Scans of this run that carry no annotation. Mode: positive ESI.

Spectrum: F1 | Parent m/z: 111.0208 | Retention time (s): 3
          MZ  intensity %
     55.0551            7
     70.9425            5
     83.0497            6
     87.0046           21
     88.0048          100
     97.0100           87
    106.0151            6
END

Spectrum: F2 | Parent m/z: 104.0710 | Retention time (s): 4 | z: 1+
          MZ  intensity %
     58.0659          100
     60.0815            9
    104.0709           19
END

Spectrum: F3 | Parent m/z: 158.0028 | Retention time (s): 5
          MZ  intensity %
     55.9352           13
     70.9425            5
     78.9976           10
     97.0080           41
    106.9922           25
    111.9686            9
    125.0026          100
    128.9508            7
    129.9788            7
    146.9612            8
    153.9559            5
END

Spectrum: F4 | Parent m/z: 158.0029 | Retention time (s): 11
          MZ  intensity %
     55.9352           13
     70.9425            5
     78.9976           10
     97.0080           40
    106.9922           24
    111.9686            6
    125.0026          100
    128.9507            7
    129.9789            5
    146.9613            7
    153.9557            4
END

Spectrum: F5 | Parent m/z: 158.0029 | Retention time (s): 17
          MZ  intensity %
     55.9352           13
     70.9425            5
     78.9976           10
     97.0080           39
    106.9922           22
    111.9687            7
    125.0026          100
    128.9508            7
    129.9790            4
    146.9612            8
    153.9560            5
END

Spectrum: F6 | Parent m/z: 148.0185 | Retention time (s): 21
          MZ  intensity %
     72.0814           28
     92.0502           37
    105.0703           38
    120.0447           58
    130.0288          100
    130.0864           41
    138.0344           46
END

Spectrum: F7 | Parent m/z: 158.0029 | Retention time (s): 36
          MZ  intensity %
     55.9352           14
     78.9976            9
     97.0080           39
    106.9922           23
    111.9685            5
    125.0026          100
    128.9508            7
    129.9791            5
    135.9452            4
    146.9613            8
    153.9557            5
END

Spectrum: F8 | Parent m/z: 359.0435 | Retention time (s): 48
          MZ  intensity %
     62.9825            9
     96.9222           24
    112.8960            5
    114.8934            5
    132.0031            8
    138.0524            2
    146.0186            3
    199.9903            8
    204.0241            5
    226.0060            2
    232.8962           10
    243.0329            2
    255.0325            5
    257.0483            3
    269.0480           24
    287.0585            5
    301.0376            7
    359.0430          100
END

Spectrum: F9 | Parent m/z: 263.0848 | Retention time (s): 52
          MZ  intensity %
     80.9484           64
     82.9454           85
    203.0524          100
    205.0680           29
END

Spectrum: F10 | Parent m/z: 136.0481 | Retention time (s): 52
          MZ  intensity %
     56.9514            2
     88.0767            2
    100.1281            2
    136.0481          100
END

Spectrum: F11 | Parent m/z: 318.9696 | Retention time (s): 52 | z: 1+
          MZ  intensity %
     80.9484           89
    136.0481            8
    138.9064           24
    203.0524          100
END

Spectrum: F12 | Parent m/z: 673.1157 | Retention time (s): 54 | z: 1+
          MZ  intensity %
     62.9825            6
    132.0030            6
    138.0524            2
    146.0188            3
    199.9903           11
    203.0763            4
    204.0240            8
    247.0657            2
    255.0326            5
    269.0470            4
    279.0560            5
    315.0793           31
    323.0194            4
    331.0447            2
    337.0618           52
    359.0431            3
    381.0249           37
    673.1138          100
END

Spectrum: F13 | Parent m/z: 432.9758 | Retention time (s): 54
          MZ  intensity %
    104.9926            6
    267.0448           14
    365.1049           16
    387.0860            8
    396.9986          100
END

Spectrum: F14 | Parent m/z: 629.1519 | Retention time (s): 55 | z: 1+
          MZ  intensity %
    132.0031            9
    203.0765            6
    204.0241           12
    279.0559            8
    315.0791           13
    337.0612          100
    629.1511           59
END

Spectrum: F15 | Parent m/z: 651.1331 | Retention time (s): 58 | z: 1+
          MZ  intensity %
     62.9825            4
    132.0033            3
    132.0656            5
    160.0604            7
    199.9910            5
    204.0240            4
    269.0480           17
    287.0578            4
    293.0968            6
    301.0385            4
    315.0794           77
    359.0066            3
    359.0432           52
    651.1329          100
END

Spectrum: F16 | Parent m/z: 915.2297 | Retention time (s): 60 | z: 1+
          MZ  intensity %
     56.9656            9
    199.0750            6
    225.0543           12
    243.0650           18
    261.0754            4
    269.0437            7
    287.0545           30
    305.0652           17
    331.0475           88
    623.1348          100
END

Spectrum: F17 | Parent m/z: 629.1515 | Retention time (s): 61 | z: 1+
          MZ  intensity %
    132.0032            8
    203.0765            5
    204.0242           11
    279.0559            7
    315.0792           13
    337.0612          100
    629.1510           54
END

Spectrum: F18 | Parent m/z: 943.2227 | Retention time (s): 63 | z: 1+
          MZ  intensity %
    199.9901            4
    269.0481           14
    315.0794           80
    359.0429           59
    651.1331          100
    943.2216            5
END

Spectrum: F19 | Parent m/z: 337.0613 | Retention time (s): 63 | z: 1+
          MZ  intensity %
     62.9825            3
    132.0032           12
    138.0524            4
    146.0187            5
    160.0343            2
    164.0293            2
    175.0452            5
    178.0085            4
    203.0764            8
    204.0241           15
    217.0558            3
    221.0516            2
    221.0865            2
    233.0505            4
    247.0670            3
    261.0457            2
    279.0560           10
    337.0613          100
END

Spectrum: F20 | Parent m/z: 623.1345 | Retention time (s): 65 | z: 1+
          MZ  intensity %
     56.9656           16
     72.9604            3
    125.1074            2
    142.0176            3
    144.0331            2
    164.0229            4
    199.0751            5
    201.0545            2
    217.0859            3
    225.0544           15
    231.0647            2
    243.0649           23
    261.0754            7
    269.0441            9
    287.0545           36
    305.0650           19
    331.0452           36
    623.1343          100
END

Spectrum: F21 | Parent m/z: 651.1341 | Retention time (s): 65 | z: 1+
          MZ  intensity %
     62.9824            5
    132.0031            4
    182.0420            4
    199.9902            7
    204.0239            4
    255.0320            3
    269.0480           17
    287.0583            4
    301.0383            5
    315.0793           77
    359.0428           49
    651.1324          100
END

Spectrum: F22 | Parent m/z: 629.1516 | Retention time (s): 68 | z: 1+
          MZ  intensity %
    132.0032            8
    203.0767            6
    204.0241           12
    279.0559            8
    315.0793           15
    337.0612          100
    629.1506           62
END

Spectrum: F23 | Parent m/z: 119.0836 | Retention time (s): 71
          MZ  intensity %
     55.0550            4
     56.0584           12
     72.0815           28
     73.0848          100
END

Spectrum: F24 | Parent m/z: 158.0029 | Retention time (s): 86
          MZ  intensity %
     78.9976           11
     97.0080           40
    106.9922           24
    125.0026          100
END

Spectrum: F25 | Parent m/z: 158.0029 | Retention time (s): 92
          MZ  intensity %
     78.9976           11
     97.0080           39
    106.9922           25
    125.0026          100
END

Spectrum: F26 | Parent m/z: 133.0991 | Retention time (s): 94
          MZ  intensity %
     70.0739           12
     86.0969           22
     87.1002          100
END

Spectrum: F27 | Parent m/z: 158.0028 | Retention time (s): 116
          MZ  intensity %
     55.9352            4
     78.9976           10
     97.0080           42
    106.9922           26
    112.1123            6
    125.0026          100
END

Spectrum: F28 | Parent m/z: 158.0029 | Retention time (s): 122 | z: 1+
          MZ  intensity %
     55.9352            5
     78.9976            9
     97.0080           38
    106.9922           24
    125.0026          100
END

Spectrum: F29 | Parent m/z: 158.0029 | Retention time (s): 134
          MZ  intensity %
     55.9352            6
     78.9976           10
     97.0080           42
    106.9922           25
    125.0026          100
    146.9614            4
END

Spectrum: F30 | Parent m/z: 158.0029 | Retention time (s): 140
          MZ  intensity %
     55.9352            6
     78.9976           10
     97.0080           39
    106.9922           24
    111.9685            4
    112.0760            4
    125.0026          100
END

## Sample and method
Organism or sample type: Homo sapiens
Study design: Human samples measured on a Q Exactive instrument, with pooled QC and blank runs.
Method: Q Exactive
Title: data grenoble-08-06-2020-blabla
Tags: chu
